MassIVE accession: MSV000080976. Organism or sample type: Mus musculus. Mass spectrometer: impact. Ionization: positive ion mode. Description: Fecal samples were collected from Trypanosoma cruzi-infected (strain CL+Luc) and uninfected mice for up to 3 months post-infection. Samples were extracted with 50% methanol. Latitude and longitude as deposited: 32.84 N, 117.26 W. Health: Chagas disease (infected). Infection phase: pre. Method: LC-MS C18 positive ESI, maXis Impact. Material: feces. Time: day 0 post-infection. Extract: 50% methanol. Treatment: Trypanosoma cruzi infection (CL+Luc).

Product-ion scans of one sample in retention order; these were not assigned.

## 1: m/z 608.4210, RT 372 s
135.121, 35
147.121, 39
149.137, 29
161.137, 43
163.153, 37
175.153, 27
195.142, 34
215.185, 51
221.156, 31
247.173, 47
261.189, 34
275.201, 29
339.270, 38
357.281, 1000
358.283, 281
359.288, 69
394.265, 35
403.276, 31
412.277, 30
413.239, 50
431.250, 192
432.254, 58
447.242, 48
449.260, 438
450.263, 147
451.264, 40
467.269, 268
468.272, 51

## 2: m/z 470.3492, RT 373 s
81.076, 86
85.034, 671
93.074, 69
95.090, 82
109.106, 77
119.090, 68
121.106, 141
123.121, 85
133.106, 104
135.122, 203
144.105, 179
147.121, 100
149.136, 112
161.135, 120
163.116, 87
165.094, 73
241.199, 68
259.211, 91
277.218, 431
278.223, 92
361.239, 86
379.251, 133
413.240, 70
431.248, 85
449.260, 72
467.270, 73
468.279, 80
470.350, 1000

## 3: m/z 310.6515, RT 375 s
91.060, 72
93.075, 71
95.091, 95
105.074, 129
107.090, 100
119.091, 75
123.048, 143
131.090, 70
145.106, 108
147.121, 139
157.106, 129
159.121, 148
171.122, 70
184.011, 110
186.029, 133
199.153, 132
202.022, 227
204.038, 209
220.032, 344
222.047, 160
227.179, 67
230.015, 168
238.041, 611
240.059, 272
248.026, 471
266.037, 1000
267.040, 119
284.048, 160

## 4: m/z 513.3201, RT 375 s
95.087, 15
107.090, 15
124.045, 19
126.024, 27
135.123, 12
151.079, 26
163.151, 15
207.104, 14
266.039, 16
357.279, 21
358.289, 12
371.186, 53
409.184, 13
413.232, 27
415.281, 28
431.252, 63
433.298, 15
449.259, 97
467.272, 50
469.264, 15
471.276, 14
493.288, 33
495.313, 33
497.316, 14
497.360, 15
510.287, 48
511.303, 659
513.319, 1000

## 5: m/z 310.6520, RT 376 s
105.075, 123
107.091, 83
119.089, 67
121.106, 64
123.049, 98
145.109, 78
147.120, 118
159.121, 111
161.136, 76
173.137, 65
184.008, 100
186.026, 100
202.020, 221
204.037, 195
213.165, 69
220.032, 334
222.047, 207
227.182, 74
230.017, 203
238.042, 506
239.181, 74
240.059, 305
247.171, 73
248.026, 521
249.027, 73
266.036, 1000
267.038, 123
284.048, 142

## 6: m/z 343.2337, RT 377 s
95.090, 261
151.083, 170
186.223, 830
187.228, 249
200.204, 210
202.228, 266
247.086, 176
248.028, 195
269.112, 174
299.156, 158
325.235, 251
335.189, 363
340.360, 629
341.362, 1000

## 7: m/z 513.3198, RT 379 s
151.082, 17
161.135, 12
162.116, 10
181.091, 11
201.103, 20
205.123, 13
276.215, 10
335.199, 11
355.270, 10
371.182, 12
371.217, 14
372.187, 14
381.237, 19
411.261, 11
413.235, 34
415.284, 31
431.251, 30
449.223, 12
449.261, 60
467.271, 32
467.315, 15
493.291, 92
494.302, 30
495.306, 12
510.289, 24
511.229, 25
511.304, 613
513.320, 1000

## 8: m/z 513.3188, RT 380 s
124.043, 11
126.030, 8
131.076, 9
145.105, 9
151.078, 13
161.134, 10
173.134, 13
201.099, 22
259.140, 13
329.179, 9
364.218, 9
371.184, 16
381.243, 9
411.252, 9
413.233, 50
414.234, 11
415.288, 16
431.247, 20
449.260, 48
467.277, 18
489.295, 10
493.294, 81
494.295, 29
495.308, 25
496.306, 12
510.302, 12
511.304, 481
513.320, 1000

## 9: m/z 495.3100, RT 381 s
123.121, 25
147.122, 22
149.099, 25
149.137, 23
165.094, 110
173.135, 25
180.078, 25
184.077, 57
187.036, 28
194.112, 28
259.143, 21
327.193, 91
328.203, 28
333.245, 72
334.247, 28
353.203, 25
355.188, 37
357.286, 23
367.222, 35
411.252, 42
449.263, 29
461.291, 86
461.794, 33
478.305, 31
493.250, 30
493.289, 24
493.334, 33
495.308, 1000

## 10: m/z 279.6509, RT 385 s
81.076, 120
86.102, 185
95.092, 193
104.112, 809
107.091, 185
112.995, 269
121.103, 119
125.004, 389
130.053, 108
131.006, 164
136.937, 155
137.060, 99
139.037, 143
144.066, 106
149.017, 148
154.945, 194
172.956, 176
177.091, 125
180.962, 355
184.077, 1000
190.968, 176
198.971, 295
210.973, 119
216.983, 312
225.136, 132
228.982, 165
240.102, 121
258.045, 122

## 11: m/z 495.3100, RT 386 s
109.107, 7
119.090, 7
165.095, 31
173.138, 7
179.075, 11
184.078, 11
188.146, 10
191.107, 9
201.042, 7
205.124, 8
222.130, 15
229.128, 7
327.161, 8
327.196, 61
328.200, 12
341.178, 9
342.181, 7
355.193, 14
367.224, 8
395.215, 12
396.233, 7
411.253, 115
412.257, 29
449.260, 15
467.275, 8
477.302, 21
493.293, 13
495.310, 1000

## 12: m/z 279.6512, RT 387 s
81.075, 208
86.103, 144
91.059, 97
95.090, 241
104.111, 457
105.076, 94
107.091, 126
112.995, 233
125.005, 392
131.006, 278
135.122, 124
136.936, 223
139.037, 106
149.017, 132
154.946, 351
162.952, 197
172.958, 275
180.962, 337
184.077, 1000
184.105, 112
190.968, 227
198.971, 291
210.972, 133
216.985, 128
225.135, 317
228.980, 144
240.104, 92
258.041, 95

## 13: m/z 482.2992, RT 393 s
95.089, 43
103.080, 69
105.074, 41
121.107, 50
131.074, 145
133.108, 44
147.116, 44
149.099, 102
149.136, 57
175.153, 51
308.298, 568
309.301, 141
339.269, 43
395.262, 41
411.329, 53
446.297, 178
446.792, 165
448.280, 41
463.282, 107
464.285, 107
465.291, 42
479.278, 132
480.282, 46
480.328, 60
482.299, 1000

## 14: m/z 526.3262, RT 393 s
93.077, 20
104.109, 19
126.026, 23
131.075, 55
142.029, 26
149.137, 33
151.118, 19
165.094, 133
175.113, 21
194.112, 18
201.100, 33
201.168, 18
222.129, 23
223.131, 28
230.119, 56
259.137, 43
289.157, 19
351.219, 19
465.257, 18
490.313, 322
490.816, 224
491.318, 70
493.307, 22
524.352, 26
526.325, 1000

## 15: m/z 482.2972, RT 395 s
123.123, 44
126.027, 58
131.075, 81
147.119, 43
149.100, 49
165.094, 109
173.136, 37
175.154, 37
184.077, 49
199.155, 36
203.116, 43
230.125, 37
308.298, 646
309.300, 124
333.244, 62
339.238, 42
446.287, 192
446.786, 125
447.287, 69
479.276, 94
480.282, 51
482.297, 1000

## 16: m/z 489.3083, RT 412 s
95.091, 37
122.028, 43
131.075, 27
133.108, 24
135.120, 45
147.121, 24
149.102, 23
161.135, 28
164.041, 40
165.097, 105
173.137, 23
185.134, 24
205.129, 34
231.140, 37
256.261, 26
271.184, 25
420.189, 23
453.297, 68
453.789, 45
460.297, 23
486.335, 23
487.339, 126
489.306, 1000

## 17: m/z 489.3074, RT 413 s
95.094, 22
109.107, 28
122.033, 22
131.091, 35
133.110, 28
135.086, 22
135.116, 25
151.079, 22
163.149, 29
165.096, 75
173.136, 25
175.114, 28
187.156, 22
191.112, 24
231.142, 36
313.203, 25
375.199, 27
433.239, 26
453.290, 48
453.793, 44
460.806, 52
486.369, 34
487.350, 93
489.307, 1000

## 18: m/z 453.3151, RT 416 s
85.036, 30
109.105, 47
115.042, 98
121.105, 34
123.047, 59
133.106, 23
135.122, 40
137.064, 82
145.109, 33
147.122, 42
165.095, 120
173.137, 35
177.094, 32
189.170, 25
191.109, 23
205.125, 60
317.248, 64
361.277, 28
450.369, 35
451.245, 23
453.317, 1000

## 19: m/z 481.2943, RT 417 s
86.103, 87
95.091, 156
104.112, 325
109.107, 94
116.077, 67
123.121, 66
125.005, 119
137.138, 67
139.077, 74
149.101, 140
161.136, 115
165.095, 1000
166.098, 109
177.095, 79
184.076, 264
187.040, 343
191.110, 120
203.112, 123
205.125, 279
215.147, 71
224.100, 116
231.142, 207
315.235, 66
317.247, 680
318.250, 182
425.348, 126
479.281, 110
481.297, 604

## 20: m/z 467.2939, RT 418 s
121.107, 59
135.084, 55
149.100, 106
155.014, 66
165.091, 70
175.116, 65
189.129, 59
191.109, 56
239.142, 52
320.171, 48
438.295, 57
446.303, 50
465.300, 210
465.343, 51
467.295, 1000

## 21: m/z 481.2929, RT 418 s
81.077, 78
95.090, 73
104.113, 322
109.107, 130
124.081, 113
137.136, 107
149.101, 91
149.137, 116
165.095, 1000
166.100, 188
177.096, 100
184.078, 260
187.040, 157
189.128, 68
191.110, 160
203.110, 76
203.150, 79
205.126, 282
217.127, 74
224.095, 164
231.142, 212
293.275, 65
315.233, 74
317.249, 353
318.250, 120
425.347, 177
479.299, 115
481.299, 413

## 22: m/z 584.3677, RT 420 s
103.079, 15
117.093, 15
131.075, 116
133.091, 19
148.010, 15
201.101, 23
223.132, 18
230.124, 37
242.286, 19
259.138, 33
288.167, 14
305.199, 14
313.287, 14
327.182, 24
377.222, 16
517.323, 13
519.335, 28
535.332, 13
548.293, 14
548.353, 285
548.857, 183
549.365, 70
549.855, 28
581.317, 24
581.364, 19
582.366, 17
582.422, 14
584.366, 1000

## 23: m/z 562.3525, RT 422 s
117.098, 20
121.105, 17
131.075, 123
141.098, 21
165.094, 20
173.137, 16
201.101, 44
230.116, 18
259.144, 28
335.190, 15
345.195, 14
353.248, 21
355.264, 21
403.231, 14
429.303, 21
517.318, 16
526.340, 250
526.843, 161
527.342, 43
559.308, 20
559.370, 30
560.369, 16
562.353, 1000

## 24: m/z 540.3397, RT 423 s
99.087, 12
117.096, 29
131.074, 68
132.104, 20
135.120, 27
171.118, 18
175.135, 17
176.142, 13
194.113, 12
201.099, 15
230.119, 12
242.289, 13
418.079, 16
497.354, 17
504.328, 132
504.830, 90
505.330, 40
511.339, 21
540.340, 1000

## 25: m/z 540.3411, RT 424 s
81.037, 13
97.105, 11
117.095, 13
131.077, 28
132.106, 16
175.136, 19
181.085, 12
230.122, 11
327.188, 10
419.224, 17
475.308, 11
497.358, 17
504.330, 78
504.829, 56
505.338, 40
511.341, 37
537.335, 13
540.340, 1000

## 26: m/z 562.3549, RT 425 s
117.093, 25
131.075, 29
133.108, 13
135.122, 12
149.138, 13
175.137, 26
177.128, 12
259.142, 16
391.226, 13
429.275, 12
515.305, 16
526.341, 115
526.844, 64
527.349, 11
533.360, 12
533.850, 19
559.335, 23
562.354, 1000

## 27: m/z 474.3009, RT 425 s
95.091, 50
109.107, 63
117.095, 41
121.106, 63
131.072, 70
135.123, 65
137.104, 45
137.140, 40
139.028, 55
147.120, 47
149.098, 44
152.036, 65
160.060, 44
161.100, 49
165.095, 553
189.094, 48
191.109, 49
194.110, 40
201.165, 54
203.113, 46
205.126, 113
230.126, 48
231.140, 46
327.173, 39
438.291, 438
438.789, 237
439.290, 72
474.301, 1000

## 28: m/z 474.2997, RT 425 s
121.105, 47
133.105, 54
135.123, 58
137.100, 43
137.136, 38
139.029, 47
145.109, 45
149.103, 44
161.137, 41
163.118, 41
165.094, 372
166.099, 97
179.073, 43
181.089, 44
189.095, 50
194.109, 60
201.099, 70
203.111, 36
230.123, 57
231.146, 65
246.031, 40
281.145, 36
353.199, 45
429.283, 42
438.290, 380
438.789, 186
439.296, 62
474.301, 1000

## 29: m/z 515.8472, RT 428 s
117.094, 572
131.073, 519
149.138, 326
175.132, 318
375.196, 333
482.321, 901
489.324, 292
491.283, 401
513.325, 1000
514.263, 481
514.326, 837

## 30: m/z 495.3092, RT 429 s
109.107, 12
116.075, 22
117.097, 9
151.079, 6
155.013, 8
184.077, 10
194.100, 6
331.215, 7
337.251, 7
355.186, 6
451.271, 6
460.302, 17
467.309, 10
493.293, 32
493.333, 12
495.310, 1000

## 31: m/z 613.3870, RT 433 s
103.080, 14
117.095, 25
131.055, 15
131.076, 105
230.121, 23
259.142, 21
357.232, 20
385.218, 17
441.337, 27
577.378, 298
577.881, 182
578.379, 78
610.355, 23
611.277, 15
611.380, 20
613.387, 1000

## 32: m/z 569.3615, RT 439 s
103.045, 17
115.083, 6
117.095, 24
135.121, 8
142.945, 7
165.094, 27
175.137, 25
186.127, 6
255.159, 7
291.220, 7
303.150, 12
313.203, 7
361.187, 11
362.186, 9
371.236, 11
419.226, 13
420.224, 6
477.259, 7
505.328, 6
533.345, 23
533.851, 18
534.353, 9
535.311, 11
540.362, 20
540.861, 15
566.340, 6
567.334, 6
569.361, 1000

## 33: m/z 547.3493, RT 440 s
103.044, 15
117.097, 35
118.099, 11
131.075, 13
157.128, 8
175.137, 28
184.078, 13
236.082, 10
313.208, 9
317.164, 13
375.202, 11
433.245, 11
487.285, 28
488.291, 12
491.290, 12
505.320, 25
511.334, 33
511.843, 21
518.343, 34
523.332, 21
541.342, 11
545.351, 25
547.348, 1000

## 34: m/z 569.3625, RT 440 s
99.085, 10
103.044, 23
103.080, 10
117.098, 19
131.076, 18
142.940, 17
165.096, 44
175.137, 16
255.157, 9
303.144, 13
331.207, 7
361.185, 12
419.225, 16
477.264, 21
533.356, 25
533.847, 15
540.359, 18
540.863, 14
567.391, 7
569.361, 1000

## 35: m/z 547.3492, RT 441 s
87.048, 9
99.086, 9
103.045, 10
104.114, 9
117.096, 18
131.075, 9
161.087, 10
175.140, 17
184.078, 17
317.156, 9
331.211, 9
341.306, 9
433.242, 10
447.299, 12
487.279, 26
488.285, 10
491.291, 9
505.324, 22
511.338, 19
511.828, 13
512.343, 12
518.345, 42
518.848, 22
519.345, 12
523.333, 17
541.340, 19
545.342, 12
547.348, 1000

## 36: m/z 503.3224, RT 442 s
131.077, 24
192.052, 15
467.311, 125
467.815, 91
468.318, 25
500.360, 38
501.264, 32
501.357, 1000
503.322, 405

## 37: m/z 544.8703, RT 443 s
103.044, 880
104.110, 868
317.153, 521
367.319, 491
375.198, 1000
433.246, 617
487.280, 754
491.281, 760
505.334, 593
511.332, 760
518.338, 809
518.854, 838
519.343, 473
523.336, 772
543.330, 743

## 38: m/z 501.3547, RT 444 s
131.074, 11
453.233, 10
467.311, 43
467.814, 40
468.309, 8
469.318, 8
498.321, 28
498.361, 12
499.338, 71
499.369, 65
501.356, 1000

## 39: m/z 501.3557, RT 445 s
170.108, 9
467.313, 50
467.812, 27
498.321, 12
499.343, 78
499.368, 86
501.356, 1000

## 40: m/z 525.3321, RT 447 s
104.112, 122
117.060, 25
125.002, 43
142.943, 39
184.077, 593
185.083, 27
223.125, 24
240.272, 25
341.303, 63
385.345, 28
447.262, 27
455.341, 25
483.378, 40
496.333, 43
496.829, 44
506.364, 26
523.332, 30
525.335, 1000

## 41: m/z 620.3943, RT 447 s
103.078, 21
117.095, 44
131.074, 72
132.077, 19
165.095, 41
175.139, 15
230.123, 16
233.187, 14
321.239, 30
353.203, 26
371.214, 18
584.382, 219
584.883, 111
585.391, 48
617.398, 24
617.461, 18
618.414, 15
620.394, 1000

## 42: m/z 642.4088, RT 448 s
103.041, 19
103.083, 25
115.078, 25
117.098, 23
131.073, 100
133.084, 19
165.095, 340
166.096, 27
175.136, 24
199.023, 45
213.967, 23
233.174, 19
279.229, 18
291.228, 19
341.119, 18
346.274, 19
469.365, 477
470.369, 97
501.355, 21
539.270, 27
606.397, 171
606.899, 88
607.404, 57
627.387, 19
639.411, 27
642.407, 1000

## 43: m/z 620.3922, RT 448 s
99.084, 17
117.094, 23
131.074, 109
132.080, 17
165.094, 18
175.137, 30
189.114, 16
215.145, 13
259.141, 13
321.240, 17
345.186, 15
353.199, 13
371.218, 14
540.004, 24
584.383, 132
584.887, 120
585.385, 33
585.880, 15
591.386, 16
617.406, 26
620.395, 1000

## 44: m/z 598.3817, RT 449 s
115.078, 14
117.095, 33
131.075, 69
175.144, 13
230.126, 15
259.140, 15
419.232, 14
462.275, 20
562.370, 143
562.872, 89
563.376, 36
569.377, 24
569.882, 24
595.359, 12
596.397, 16
598.381, 1000

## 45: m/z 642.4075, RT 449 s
103.041, 12
117.097, 29
131.075, 28
157.106, 12
165.095, 136
166.099, 12
175.136, 23
199.023, 16
207.128, 14
233.179, 17
295.231, 14
313.201, 19
391.200, 11
449.237, 12
469.365, 162
470.369, 49
539.270, 14
557.272, 14
578.374, 12
606.392, 37
606.902, 39
607.401, 18
613.918, 14
614.407, 14
639.377, 12
642.408, 1000

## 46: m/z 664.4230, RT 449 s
117.095, 70
131.076, 26
157.108, 14
175.138, 35
215.150, 22
319.139, 17
377.177, 16
551.295, 14
609.347, 14
610.336, 15
628.366, 22
628.408, 25
628.919, 30
629.434, 19
635.416, 28
661.450, 30
662.362, 17
662.422, 18
664.422, 1000

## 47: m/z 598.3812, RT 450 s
59.056, 8
87.050, 8
99.085, 18
117.095, 40
131.076, 15
142.942, 10
157.108, 8
175.138, 15
186.129, 7
233.181, 9
255.160, 8
313.206, 8
331.215, 8
361.184, 19
371.246, 12
419.224, 8
457.325, 17
462.267, 13
535.311, 9
562.373, 51
562.873, 45
563.372, 11
569.381, 15
569.883, 15
593.358, 11
594.854, 7
598.381, 1000

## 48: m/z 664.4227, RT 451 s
89.064, 19
103.043, 22
117.095, 55
131.074, 54
175.137, 39
435.224, 18
609.348, 22
610.357, 17
612.922, 19
628.402, 45
628.872, 27
628.919, 28
661.466, 68
662.403, 65
664.421, 1000

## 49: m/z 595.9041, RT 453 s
103.044, 621
117.096, 1000
131.074, 178
147.071, 180
149.136, 184
175.136, 684
186.126, 201
193.065, 229
205.113, 174
233.178, 498
303.161, 193
313.197, 267
331.213, 206
361.181, 655
389.256, 360
419.229, 390
457.335, 239
477.271, 441
525.339, 265
535.312, 407
562.369, 180
562.869, 477
563.379, 248
569.380, 667
569.870, 299
592.390, 193
593.351, 297
594.361, 216

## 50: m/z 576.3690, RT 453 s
59.057, 7
87.049, 12
103.044, 14
117.096, 22
131.073, 12
157.128, 8
175.134, 23
186.129, 8
233.188, 7
276.068, 24
277.211, 7
317.158, 13
331.214, 7
332.219, 8
375.200, 20
429.293, 8
433.242, 12
491.288, 8
540.359, 18
540.866, 17
547.371, 23
547.874, 15
548.369, 7
549.332, 9
573.365, 15
574.342, 8
576.369, 1000

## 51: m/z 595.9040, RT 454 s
103.044, 288
117.095, 1000
123.053, 202
142.943, 246
157.109, 246
172.094, 207
175.138, 764
233.181, 435
313.206, 238
361.190, 505
371.244, 262
419.226, 617
477.261, 264
487.326, 202
525.335, 267
535.318, 321
562.378, 513
569.381, 777
569.886, 464
592.387, 316
593.360, 386
594.369, 316
